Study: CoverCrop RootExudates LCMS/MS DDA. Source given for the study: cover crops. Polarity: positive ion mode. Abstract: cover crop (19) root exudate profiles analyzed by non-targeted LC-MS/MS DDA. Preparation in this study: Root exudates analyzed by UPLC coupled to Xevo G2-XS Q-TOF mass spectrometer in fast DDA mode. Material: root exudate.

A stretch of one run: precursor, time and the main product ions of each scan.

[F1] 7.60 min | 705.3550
data = {112.1118: 6, 161.0616: 5, 179.0775: 7, 365.1187: 5, 373.1600: 5, 435.4962: 5, 458.8648: 6, 465.1963: 5, 472.1731: 8, 496.3442: 10, 509.3189: 5, 547.9379: 5, 555.6954: 4, 636.3932: 7, 647.7941: 4, 688.2841: 7, 688.3423: 4, 705.3618: 100}

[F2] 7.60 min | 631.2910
data = {115.0821: 44, 183.0180: 61, 185.0815: 52, 226.1928: 49, 289.1561: 77, 312.0903: 47, 313.1742: 49, 315.1630: 48, 349.1732: 46, 353.1970: 56, 407.2462: 77, 443.2108: 49, 525.5512: 61, 543.3277: 44, 548.9879: 49, 573.3874: 44, 604.2393: 100, 604.7241: 44}

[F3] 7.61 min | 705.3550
data = {132.0840: 34, 179.0275: 34, 207.0865: 36, 208.0671: 43, 222.0676: 45, 256.2639: 73, 309.1416: 32, 314.1706: 38, 351.2142: 88, 537.2284: 34, 581.7150: 35, 589.1501: 40, 592.3815: 35, 632.1674: 100, 633.9604: 61, 665.2756: 34, 678.2484: 34, 693.1948: 43}

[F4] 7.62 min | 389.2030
data = {97.1088: 18, 164.0669: 16, 189.0611: 16, 249.1247: 15, 255.1841: 18, 261.1183: 21, 265.1604: 42, 272.1382: 17, 273.1623: 15, 299.1374: 18, 329.1656: 17, 331.1877: 16, 345.2065: 17, 349.1696: 41, 349.1959: 18, 372.2176: 19, 372.2632: 18, 389.1985: 100}

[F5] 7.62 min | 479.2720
data = {121.1043: 88, 145.1105: 46, 161.0466: 50, 171.0474: 52, 196.0972: 70, 223.1039: 100, 276.1488: 55, 277.1517: 89, 319.2212: 82, 333.1643: 59, 333.1952: 54, 336.2181: 82, 355.1306: 57, 366.2143: 57, 390.1886: 77, 417.2606: 48, 435.1939: 89, 466.0768: 59}

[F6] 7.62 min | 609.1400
data = {159.1281: 73, 171.1137: 39, 178.1250: 41, 207.0719: 49, 245.1455: 35, 247.0644: 42, 249.2319: 70, 265.1027: 36, 304.2141: 37, 351.1006: 53, 413.1235: 60, 435.1176: 74, 436.1030: 74, 450.2783: 35, 461.1407: 61, 549.2795: 41, 551.1183: 41, 609.1458: 100}

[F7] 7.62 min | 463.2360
data = {95.0911: 29, 149.0244: 23, 227.1891: 38, 235.0939: 23, 269.1095: 22, 278.0191: 25, 305.1920: 29, 307.1892: 34, 307.2036: 53, 334.2057: 23, 342.1890: 29, 359.1118: 100, 375.2469: 57, 382.0855: 32, 391.1776: 28, 445.2182: 24, 445.2423: 35, 446.2499: 26}

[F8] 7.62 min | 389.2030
data = {114.0387: 31, 135.0916: 29, 136.1274: 28, 203.1505: 29, 245.1545: 34, 247.1220: 74, 250.1012: 26, 255.1039: 33, 261.1531: 88, 291.1778: 27, 329.1812: 89, 331.1779: 26, 349.1552: 39, 349.1708: 100, 349.1835: 58, 349.1998: 68, 371.2149: 48, 372.1977: 29}

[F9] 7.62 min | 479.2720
data = {81.0553: 25, 139.1199: 21, 175.1570: 22, 177.1629: 21, 207.0752: 30, 207.0977: 27, 209.1093: 21, 224.1451: 21, 260.1120: 22, 270.0657: 21, 322.0869: 24, 329.1011: 35, 389.2828: 21, 395.2418: 22, 417.3134: 100, 420.1672: 25, 435.2190: 23, 439.2368: 21}

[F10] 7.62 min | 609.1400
data = {99.0340: 26, 207.0695: 39, 215.1008: 71, 229.0538: 100, 247.0536: 25, 265.1092: 28, 323.2090: 27, 359.1198: 27, 393.2126: 29, 413.1119: 32, 413.1318: 64, 442.2675: 90, 453.1308: 33, 461.1687: 33, 505.3200: 29, 591.3132: 29, 592.2586: 24, 600.2853: 26}

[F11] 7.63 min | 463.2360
data = {144.0807: 46, 165.9243: 54, 181.0771: 45, 237.1204: 76, 283.1316: 59, 287.2007: 47, 293.1767: 100, 307.1555: 53, 311.1848: 55, 317.1222: 49, 333.2021: 55, 336.1699: 55, 359.1067: 46, 364.0573: 47, 364.1503: 51, 401.2654: 51, 404.2017: 50, 407.1456: 56}

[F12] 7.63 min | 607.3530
data = {113.0594: 12, 208.0767: 11, 213.1227: 12, 229.0488: 9, 279.1533: 9, 279.1776: 20, 280.1663: 8, 296.1507: 34, 297.1674: 74, 333.2099: 100, 334.2039: 9, 334.2151: 8, 352.2332: 10, 429.2623: 10, 445.1412: 8, 461.1397: 8, 534.2493: 14, 590.2521: 10}

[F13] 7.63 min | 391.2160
data = {83.0527: 23, 149.0262: 33, 176.0909: 19, 203.1057: 21, 210.0504: 41, 221.1169: 19, 247.1419: 38, 253.1425: 25, 263.1278: 33, 294.1175: 22, 331.2514: 31, 333.1798: 23, 333.2086: 87, 347.2178: 20, 351.1885: 100, 351.2072: 34, 351.2247: 25, 373.2404: 47}

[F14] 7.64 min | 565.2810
data = {120.0996: 41, 149.0231: 68, 207.0646: 66, 208.0708: 35, 227.1263: 58, 275.2096: 32, 279.2051: 36, 336.2224: 32, 341.0601: 49, 348.1462: 32, 391.2341: 37, 391.2449: 100, 391.2632: 33, 392.2366: 41, 424.1785: 29, 446.3570: 54, 473.2494: 32, 525.1860: 36}

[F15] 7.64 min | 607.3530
data = {207.0699: 10, 229.0484: 6, 248.1108: 6, 252.1959: 6, 279.1614: 8, 296.1622: 7, 297.1638: 100, 297.1789: 22, 333.2059: 82, 334.2103: 13, 335.2278: 8, 395.0880: 10, 403.2078: 9, 461.1471: 20, 537.1890: 5, 554.3020: 13, 562.1912: 5, 567.8448: 6}

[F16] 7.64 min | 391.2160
data = {123.1267: 36, 138.0283: 23, 149.0274: 47, 195.0958: 40, 205.0956: 24, 251.1326: 24, 253.1111: 27, 303.2257: 37, 331.1895: 32, 333.1810: 38, 333.2016: 30, 347.2262: 25, 349.2079: 50, 350.1931: 34, 351.2153: 100, 355.1887: 37, 373.2236: 27, 373.2470: 35}

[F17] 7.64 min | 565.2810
data = {147.1230: 17, 149.0249: 67, 193.0496: 20, 207.0676: 48, 208.0722: 23, 209.1148: 16, 259.0858: 17, 313.1325: 16, 341.0617: 22, 351.2289: 17, 382.1115: 19, 391.2430: 100, 399.1054: 25, 400.1173: 17, 434.7531: 17, 478.2919: 50, 525.2781: 21, 556.8377: 23}

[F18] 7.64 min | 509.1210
data = {74.0982: 22, 139.0237: 23, 146.0258: 53, 223.0989: 19, 250.1046: 20, 265.1040: 100, 300.1477: 19, 337.2354: 23, 343.1971: 20, 353.2066: 25, 367.1013: 35, 408.1184: 23, 417.1431: 19, 435.2253: 25, 447.2570: 33, 449.2284: 20, 474.1653: 24, 491.2917: 29}

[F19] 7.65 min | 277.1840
data = {77.0406: 24, 79.0554: 72, 91.0533: 65, 93.0699: 71, 105.0693: 29, 105.0760: 25, 107.0862: 45, 121.0982: 24, 129.0726: 19, 133.1080: 21, 135.0844: 16, 135.1247: 21, 147.1186: 24, 150.9705: 22, 162.0444: 17, 171.1163: 26, 201.0473: 100, 260.1126: 42}

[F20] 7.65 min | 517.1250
data = {101.0606: 46, 157.1237: 37, 180.0833: 49, 192.1301: 53, 207.0627: 54, 231.1159: 53, 245.0383: 47, 289.2148: 53, 293.1721: 40, 349.1763: 90, 379.2216: 45, 395.1077: 97, 395.1730: 76, 415.3641: 100, 485.8640: 50, 492.2911: 50, 498.2691: 53, 515.1736: 58}

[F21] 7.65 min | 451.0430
data = {122.0355: 100, 131.0877: 49, 149.0184: 28, 161.0638: 36, 177.1381: 33, 207.0716: 26, 208.0736: 27, 216.1432: 78, 247.1208: 28, 258.1726: 29, 263.1580: 29, 324.9801: 45, 377.2440: 28, 391.2019: 36, 391.2511: 37, 404.1801: 25, 405.2835: 63, 410.1874: 28}

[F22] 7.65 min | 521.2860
data = {155.0801: 48, 179.1451: 67, 180.1556: 45, 208.0823: 48, 229.0437: 91, 234.1599: 57, 251.1339: 65, 256.8257: 84, 281.1213: 100, 287.2065: 54, 318.2224: 57, 319.2905: 52, 323.1076: 62, 356.1978: 62, 403.1041: 65, 434.2954: 52, 481.1407: 54, 503.3062: 75}

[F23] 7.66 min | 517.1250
data = {153.1137: 22, 191.1491: 40, 207.0606: 26, 207.0671: 45, 265.1117: 31, 352.2259: 30, 388.2926: 21, 389.2523: 29, 395.1196: 100, 400.7061: 23, 407.3243: 22, 442.1590: 23, 442.2570: 42, 444.0959: 22, 448.6959: 66, 455.2850: 24, 465.2989: 23, 471.2613: 23}

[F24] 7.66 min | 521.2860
data = {133.1053: 32, 149.1054: 32, 184.1080: 34, 278.1445: 40, 278.1930: 42, 311.1091: 42, 335.2954: 100, 362.2258: 32, 381.0957: 36, 381.2332: 39, 386.1801: 71, 419.7293: 50, 422.2583: 49, 423.2452: 34, 433.2889: 58, 461.1553: 34, 481.2689: 57, 485.2233: 42}

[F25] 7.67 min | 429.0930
data = {131.0529: 3, 149.0272: 9, 163.0829: 4, 169.1056: 3, 193.0473: 17, 237.0778: 5, 245.1650: 4, 247.0559: 3, 281.1128: 4, 281.1267: 5, 326.0853: 4, 341.0663: 39, 342.0651: 3, 372.1878: 5, 385.0923: 100, 386.0910: 4, 386.1048: 9, 388.2255: 4}

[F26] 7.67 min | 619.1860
data = {103.0395: 4, 149.0221: 6, 149.0286: 8, 189.0607: 6, 207.0539: 6, 207.0672: 23, 248.1185: 4, 266.1183: 5, 295.1517: 5, 297.0390: 5, 333.1161: 3, 355.0804: 27, 355.0937: 14, 393.1488: 4, 413.1220: 100, 414.1232: 16, 463.7319: 3, 505.1463: 3}

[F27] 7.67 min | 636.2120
data = {149.0280: 6, 172.0757: 2, 178.2213: 2, 205.0950: 5, 207.0655: 10, 300.0338: 3, 331.2626: 2, 355.0818: 8, 390.1041: 3, 413.1227: 100, 414.1192: 6, 414.1357: 15}

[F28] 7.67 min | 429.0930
data = {149.0237: 12, 169.0978: 7, 193.0459: 10, 193.0598: 5, 214.0442: 4, 247.1426: 4, 282.1125: 4, 297.0418: 4, 300.1313: 4, 305.1834: 5, 327.2031: 5, 341.0683: 46, 370.1216: 4, 385.0910: 100, 386.0885: 9, 386.1104: 16, 389.1905: 4, 389.2811: 7}

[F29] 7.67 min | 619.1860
data = {149.0253: 10, 171.0646: 5, 207.0653: 19, 207.0803: 6, 265.1032: 5, 297.0556: 7, 337.2174: 4, 355.0830: 42, 413.1253: 100, 414.1305: 20, 415.2495: 10, 442.7519: 4, 471.1773: 5, 521.2106: 9, 535.2888: 4, 555.2949: 8, 601.2047: 5, 619.1897: 6}

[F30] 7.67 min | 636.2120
data = {133.0880: 3, 149.0258: 4, 171.0630: 3, 207.0683: 10, 207.0806: 3, 229.1070: 4, 265.1139: 5, 350.2498: 2, 355.0829: 11, 372.6792: 3, 395.1399: 2, 395.1809: 2, 413.1251: 100, 414.1196: 9, 414.1350: 5, 619.2677: 4}

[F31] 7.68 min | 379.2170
data = {125.0219: 43, 133.1040: 82, 149.0265: 97, 171.1270: 58, 180.1018: 42, 181.0856: 65, 192.0718: 68, 193.0730: 50, 200.0698: 55, 220.1507: 42, 236.0734: 71, 266.1446: 49, 267.1508: 46, 281.1219: 46, 315.2628: 57, 321.2094: 100, 344.1956: 45, 361.1837: 51}

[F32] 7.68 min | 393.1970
data = {119.0856: 29, 149.0901: 32, 163.0478: 44, 185.0833: 33, 203.0751: 62, 245.1967: 40, 248.1483: 29, 249.1878: 32, 253.1057: 39, 266.1019: 27, 291.2269: 40, 294.0806: 28, 305.2185: 52, 307.1772: 32, 311.0818: 29, 331.2674: 32, 333.2008: 39, 393.1979: 100}

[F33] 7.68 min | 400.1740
data = {110.0383: 41, 149.0266: 47, 150.0329: 31, 175.0822: 44, 196.0665: 33, 217.1109: 30, 221.1177: 30, 226.0580: 37, 244.1128: 58, 253.1037: 63, 265.1526: 53, 272.1261: 37, 277.1704: 45, 284.1242: 49, 299.1161: 29, 302.2319: 37, 315.0317: 31, 383.2684: 100}

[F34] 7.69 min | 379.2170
data = {120.0469: 58, 123.0823: 55, 125.0194: 68, 135.0851: 58, 146.1095: 55, 152.1068: 67, 175.1596: 63, 179.9942: 100, 183.1033: 60, 203.1051: 73, 237.1896: 70, 251.1656: 65, 271.1832: 58, 276.2127: 88, 298.0461: 58, 317.2154: 80, 317.2509: 57, 322.1920: 83}

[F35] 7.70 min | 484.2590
data = {146.0870: 59, 173.1044: 49, 207.0636: 64, 224.1773: 100, 258.0980: 61, 295.1329: 67, 303.1679: 59, 327.1699: 80, 337.1803: 56, 359.2405: 46, 370.1407: 75, 377.2399: 48, 383.0351: 49, 400.6837: 46, 432.2770: 51, 437.2320: 87, 467.2960: 75, 484.2581: 96}

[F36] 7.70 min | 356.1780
data = {91.0521: 40, 121.1031: 30, 123.0810: 82, 146.1113: 33, 147.1211: 100, 157.0680: 52, 164.1151: 39, 221.1359: 41, 228.1074: 60, 237.1112: 43, 241.1034: 34, 251.1656: 35, 255.8677: 57, 282.1046: 47, 297.0594: 36, 315.1633: 51, 338.2838: 42, 356.1805: 50}

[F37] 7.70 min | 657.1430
data = {99.0501: 42, 211.0306: 37, 229.0500: 33, 351.2090: 75, 402.6645: 57, 420.1340: 35, 451.0782: 58, 454.1963: 55, 456.1985: 43, 473.1137: 33, 476.3562: 36, 481.2142: 100, 582.0835: 47, 611.2608: 65, 618.8552: 52, 622.8162: 33, 623.3409: 36, 626.2385: 33}

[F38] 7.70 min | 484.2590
data = {105.0702: 31, 109.0692: 33, 135.0903: 69, 156.0706: 31, 164.0385: 82, 172.9995: 37, 223.1036: 35, 239.1271: 31, 246.1704: 37, 311.6843: 100, 328.1880: 52, 337.1501: 55, 351.2260: 31, 355.6701: 59, 406.1960: 41, 406.2187: 41, 433.1106: 35, 443.2028: 73}

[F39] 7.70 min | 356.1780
data = {55.0565: 40, 81.0786: 57, 107.0477: 50, 123.0803: 63, 124.0872: 67, 149.1408: 85, 158.1892: 48, 172.1203: 53, 187.1173: 50, 191.0702: 75, 245.1337: 43, 251.1638: 100, 279.1451: 45, 296.1158: 45, 299.1503: 60, 299.1690: 75, 315.2077: 67, 339.2969: 65}

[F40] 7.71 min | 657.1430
data = {245.0193: 53, 265.1070: 45, 357.1695: 47, 359.2527: 42, 403.6978: 47, 420.7119: 53, 422.2512: 37, 451.0891: 28, 469.0721: 39, 483.1471: 27, 485.1407: 47, 490.2652: 100, 512.2581: 56, 535.9622: 33, 582.1090: 34, 593.2171: 40, 630.2281: 50, 639.3229: 27}

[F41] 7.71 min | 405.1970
data = {98.1002: 67, 119.0925: 49, 134.0986: 49, 159.1156: 75, 170.1228: 100, 179.0711: 49, 207.0744: 80, 224.0554: 75, 233.0753: 54, 250.1483: 80, 254.0672: 67, 260.9882: 70, 270.1190: 52, 302.1088: 49, 318.1255: 77, 343.2239: 59, 345.2100: 77, 405.1970: 64}

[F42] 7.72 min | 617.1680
data = {121.0317: 27, 149.0232: 29, 188.1039: 36, 205.0423: 30, 215.0994: 33, 247.0976: 29, 323.2543: 28, 403.0998: 40, 403.1124: 72, 404.1066: 85, 421.1472: 85, 421.1645: 100, 442.6780: 39, 443.1277: 48, 487.2425: 28, 489.6590: 27, 499.8173: 30, 583.3159: 49}

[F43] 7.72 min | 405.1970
data = {100.1128: 85, 139.1131: 48, 163.0857: 40, 190.1572: 42, 193.0999: 56, 205.1115: 48, 221.0863: 54, 221.1269: 40, 271.1674: 37, 279.1608: 53, 300.2070: 48, 317.2110: 74, 318.2164: 65, 333.2090: 42, 343.2559: 67, 345.1629: 47, 345.2023: 100, 387.2152: 98}

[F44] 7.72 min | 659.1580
data = {189.1223: 12, 193.0201: 14, 199.1399: 11, 207.0628: 19, 207.0697: 12, 265.1122: 100, 267.8873: 10, 353.1620: 16, 353.1811: 11, 435.1056: 42, 436.1258: 17, 453.1196: 55, 488.9569: 13, 511.1662: 43, 531.2343: 10, 602.3503: 14, 605.6992: 13, 609.3638: 11}

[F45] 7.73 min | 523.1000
data = {115.0823: 28, 171.1630: 37, 207.0630: 50, 233.0879: 31, 237.0850: 44, 253.1164: 28, 259.1435: 28, 259.1573: 43, 269.0904: 30, 310.1470: 26, 327.1227: 100, 327.1460: 50, 330.2123: 27, 333.0852: 30, 371.7174: 57, 404.8647: 32, 406.1574: 33, 464.2813: 30}

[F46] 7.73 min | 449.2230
data = {89.0657: 49, 149.0255: 79, 167.0368: 36, 200.0777: 34, 207.0702: 42, 247.1374: 49, 267.1844: 59, 293.1711: 35, 293.2319: 35, 297.1360: 51, 311.1485: 47, 323.0937: 32, 350.1667: 81, 389.2512: 37, 405.1864: 42, 405.3009: 35, 409.1905: 100, 409.2103: 34}

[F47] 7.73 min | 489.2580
data = {149.0221: 64, 161.0891: 75, 177.1382: 58, 202.1245: 56, 289.1742: 60, 305.0961: 86, 305.1093: 56, 335.2267: 93, 359.1620: 100, 370.2234: 60, 371.1335: 65, 384.7198: 58, 385.2023: 91, 407.1152: 62, 435.2654: 69, 471.3003: 100, 471.3543: 58, 480.2826: 58}

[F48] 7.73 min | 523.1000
data = {93.0753: 44, 127.0754: 23, 149.0214: 24, 207.0683: 33, 229.0519: 35, 240.1391: 42, 265.1188: 43, 267.1396: 35, 269.0898: 27, 301.2245: 33, 327.1299: 100, 328.1322: 69, 335.1486: 27, 341.1311: 27, 406.2430: 33, 407.1612: 26, 463.2823: 27, 482.2819: 54}

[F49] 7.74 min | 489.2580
data = {129.0281: 37, 187.0961: 37, 226.1850: 65, 235.1088: 53, 265.1138: 41, 273.0022: 37, 301.0836: 87, 305.0772: 46, 335.1181: 49, 341.2075: 51, 347.9744: 51, 385.2359: 52, 388.6609: 90, 409.2344: 39, 432.1815: 100, 432.2365: 52, 447.1173: 48, 474.2000: 43}

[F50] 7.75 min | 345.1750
data = {98.9759: 83, 105.0660: 81, 109.0315: 61, 117.0741: 67, 129.0401: 100, 159.1164: 46, 161.0993: 50, 175.1499: 81, 187.0639: 61, 187.1116: 56, 203.1042: 46, 235.0966: 54, 258.1539: 96, 269.2494: 50, 271.1552: 54, 276.1495: 50, 315.1329: 54, 328.2635: 50}

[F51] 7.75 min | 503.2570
data = {100.1176: 38, 198.0677: 37, 207.0667: 34, 222.1149: 46, 222.1694: 31, 231.1066: 31, 243.1473: 28, 265.1002: 38, 266.1210: 61, 289.0670: 29, 331.2059: 30, 379.1798: 50, 403.0956: 95, 403.2271: 31, 403.2404: 100, 404.2334: 40, 443.2545: 70, 463.2504: 35}

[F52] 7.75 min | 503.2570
data = {149.0276: 24, 152.0599: 26, 179.1094: 17, 209.1498: 16, 229.0462: 31, 229.0996: 28, 279.1060: 20, 287.1780: 27, 304.1339: 17, 321.1409: 45, 331.2046: 17, 345.1410: 23, 363.1342: 22, 403.0887: 20, 403.1068: 27, 403.2379: 100, 404.1115: 42, 441.1521: 20}

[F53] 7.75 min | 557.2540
data = {194.0795: 37, 207.0653: 49, 215.0688: 37, 254.1649: 37, 262.1153: 37, 276.0896: 51, 291.1574: 68, 377.2382: 42, 391.2442: 100, 391.2556: 99, 392.2519: 86, 401.0565: 74, 402.2414: 41, 405.1202: 45, 495.1581: 37, 500.2453: 41, 526.7847: 48, 539.2027: 43}

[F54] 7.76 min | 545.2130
data = {107.0413: 12, 152.0562: 9, 159.0875: 8, 174.1408: 8, 240.0789: 12, 263.1217: 11, 305.1048: 17, 308.2206: 9, 344.2529: 8, 354.2072: 14, 363.1373: 11, 405.2093: 11, 457.2242: 100, 484.7441: 18, 487.2776: 9, 500.2453: 11, 506.2519: 9, 530.2909: 9}

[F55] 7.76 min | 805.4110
data = {122.0720: 4, 215.1320: 7, 278.1535: 3, 426.0459: 5, 451.2007: 5, 494.2316: 3, 495.1220: 6, 495.1419: 10, 637.3237: 5, 658.3881: 5, 681.3007: 3, 721.3281: 5, 759.2964: 4, 775.2973: 5, 781.7148: 4, 788.4747: 7, 800.6532: 7, 805.4196: 100}

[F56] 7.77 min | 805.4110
data = {132.0984: 43, 373.1949: 29, 454.6816: 25, 495.1364: 82, 547.0634: 30, 549.1183: 26, 590.2209: 26, 683.9529: 29, 689.1969: 26, 689.3418: 26, 700.4158: 74, 723.0405: 51, 763.2302: 30, 765.9515: 38, 770.3443: 43, 775.2484: 41, 796.7499: 100, 797.3942: 43}

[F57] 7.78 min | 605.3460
data = {211.1158: 44, 263.2093: 31, 265.1257: 81, 291.1920: 43, 295.1502: 80, 296.1475: 59, 303.0763: 45, 329.1372: 59, 333.2015: 100, 333.2155: 46, 378.0804: 32, 393.0973: 34, 396.3122: 29, 404.2339: 54, 414.1484: 32, 432.2212: 36, 520.2558: 39, 588.3691: 33}

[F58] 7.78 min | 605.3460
data = {114.9709: 25, 291.1913: 16, 295.1517: 66, 296.1042: 15, 296.1484: 29, 333.2099: 100, 356.0903: 20, 392.0930: 16, 414.1224: 14, 435.2185: 14, 437.1612: 18, 440.7876: 16, 449.2119: 20, 452.2490: 19, 486.1305: 14, 489.1557: 17, 530.1725: 16, 565.1300: 27}

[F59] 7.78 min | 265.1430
data = {55.0600: 12, 111.0870: 14, 121.0360: 42, 133.1006: 16, 141.0601: 17, 143.0853: 14, 148.9849: 13, 149.0248: 100, 150.0246: 14, 150.9513: 14, 207.0673: 13, 209.1258: 25, 219.1797: 13, 222.1103: 12, 237.1700: 18, 248.1492: 15, 250.1547: 19, 250.1674: 20}

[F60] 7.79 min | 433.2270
data = {149.0294: 100, 149.1323: 34, 165.0480: 35, 210.0565: 34, 227.0910: 51, 237.1090: 43, 248.1350: 37, 274.1842: 54, 277.1455: 57, 289.2255: 57, 345.2398: 80, 346.2453: 34, 369.1410: 35, 371.2462: 34, 375.2124: 71, 387.2507: 48, 389.0345: 35, 392.1104: 59}

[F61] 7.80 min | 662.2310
data = {133.0848: 6, 207.0679: 30, 215.0911: 100, 216.0864: 5, 216.1004: 6, 229.1113: 5, 235.2121: 7, 265.1093: 84, 266.1111: 10, 329.1449: 7, 375.2634: 7, 421.1381: 8, 421.1600: 16, 481.7809: 8, 512.1741: 9, 586.2713: 6, 621.2691: 5, 662.2407: 7}

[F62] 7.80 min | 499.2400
data = {107.0866: 7, 149.0260: 86, 159.1182: 6, 163.1127: 9, 207.0671: 100, 208.0708: 13, 212.0608: 8, 261.1226: 8, 265.1169: 14, 275.1882: 9, 275.1989: 39, 275.2155: 10, 276.2057: 16, 302.1119: 9, 306.2223: 7, 308.1734: 6, 333.2411: 16, 459.2557: 6}

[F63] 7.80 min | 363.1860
data = {81.0737: 20, 95.0854: 21, 109.1138: 34, 133.1069: 18, 149.0233: 100, 149.0346: 19, 149.1023: 25, 155.0118: 32, 163.1121: 23, 173.0980: 20, 185.0562: 18, 189.0568: 38, 207.0680: 21, 246.1610: 23, 277.1174: 20, 288.1254: 26, 305.1766: 22, 341.2040: 18}

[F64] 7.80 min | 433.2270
data = {144.0858: 53, 149.0240: 75, 190.0594: 58, 197.1361: 52, 202.0945: 90, 219.1132: 55, 261.0556: 68, 267.1397: 62, 277.1129: 48, 285.1653: 73, 302.1937: 47, 309.7049: 47, 311.0869: 55, 358.1489: 47, 371.2559: 100, 402.3330: 47, 413.1998: 47, 416.1909: 67}

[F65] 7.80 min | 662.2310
data = {149.0243: 11, 157.0506: 7, 207.0541: 5, 207.0615: 10, 207.0713: 12, 215.0937: 100, 215.1072: 16, 216.0973: 7, 265.1086: 57, 266.1123: 7, 296.1732: 9, 420.2643: 5, 421.1412: 9, 421.1624: 7, 475.0799: 4, 558.2138: 6, 602.2820: 4, 645.3484: 4}

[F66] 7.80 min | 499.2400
data = {99.0724: 5, 119.0877: 9, 145.0986: 8, 147.1170: 12, 149.0227: 59, 159.1254: 9, 175.1494: 5, 205.1198: 6, 207.0653: 100, 208.0686: 12, 257.1821: 6, 275.1996: 40, 276.2064: 6, 333.2471: 14, 335.1117: 5, 448.7864: 8, 454.3110: 7, 499.2461: 20}

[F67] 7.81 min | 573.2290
data = {207.0742: 100, 215.1383: 21, 222.1194: 27, 251.1345: 23, 265.1072: 50, 294.1459: 48, 349.2045: 28, 363.1088: 21, 408.2313: 24, 444.6979: 28, 452.2552: 32, 490.2796: 28, 528.3041: 23, 530.2924: 24, 537.8410: 26, 543.7981: 24, 555.2933: 24, 555.3248: 30}

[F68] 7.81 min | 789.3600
data = {135.0747: 2, 192.1069: 2, 199.0693: 3, 253.1953: 2, 313.1641: 3, 333.2148: 2, 463.1857: 2, 479.1528: 83, 480.1522: 11, 480.1667: 7, 493.2831: 2, 505.0850: 2, 508.7154: 2, 645.2384: 3, 653.8509: 4, 665.8989: 3, 781.4364: 2, 789.3715: 100}

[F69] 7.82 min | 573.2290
data = {157.0451: 53, 179.0397: 50, 180.1452: 52, 209.0816: 66, 265.1092: 50, 273.1620: 53, 285.2316: 66, 305.1187: 71, 322.8312: 98, 327.1311: 72, 339.1825: 66, 407.2486: 83, 408.2562: 67, 420.7829: 59, 473.2303: 100, 509.2860: 69, 530.4237: 55, 563.7950: 69}

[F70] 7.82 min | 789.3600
data = {333.2077: 3, 479.1535: 100, 480.1393: 4, 480.1625: 19, 505.2403: 3, 517.1416: 3, 661.3376: 2, 703.2212: 2, 717.2855: 3, 789.3601: 90}

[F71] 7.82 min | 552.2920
data = {127.0803: 8, 149.0217: 8, 149.0297: 10, 207.0669: 100, 208.0749: 15, 253.1776: 11, 265.1035: 9, 277.2195: 12, 315.2484: 12, 323.2319: 10, 333.2535: 12, 351.2141: 13, 352.9896: 9, 369.7086: 17, 375.3260: 8, 391.7056: 8, 413.0907: 8, 453.1205: 16}

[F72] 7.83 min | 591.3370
data = {157.0828: 11, 203.1266: 12, 235.1539: 9, 275.2120: 15, 290.1643: 9, 309.0960: 9, 319.2082: 9, 351.2220: 11, 367.1908: 14, 381.1606: 12, 437.3628: 14, 486.3252: 10, 506.0326: 10, 531.2074: 9, 557.3542: 11, 573.4203: 12, 574.3250: 11, 591.3400: 100}

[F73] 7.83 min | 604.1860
data = {157.0469: 34, 157.0558: 40, 189.0523: 16, 207.0666: 50, 207.0744: 18, 265.1015: 29, 265.1124: 51, 305.0652: 17, 317.1927: 34, 356.0879: 15, 363.1102: 100, 413.1114: 30, 413.1304: 94, 421.1522: 20, 472.1739: 18, 569.1612: 43, 587.3060: 17, 587.3384: 24}

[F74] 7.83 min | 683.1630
data = {92.0608: 41, 157.0660: 29, 203.1518: 35, 207.0759: 25, 265.1001: 38, 330.1409: 27, 359.1547: 39, 373.2339: 35, 419.0826: 27, 448.2410: 32, 469.0916: 34, 470.0996: 31, 539.0226: 26, 539.7701: 32, 566.2760: 100, 610.2198: 32, 625.1588: 43, 643.1182: 77}
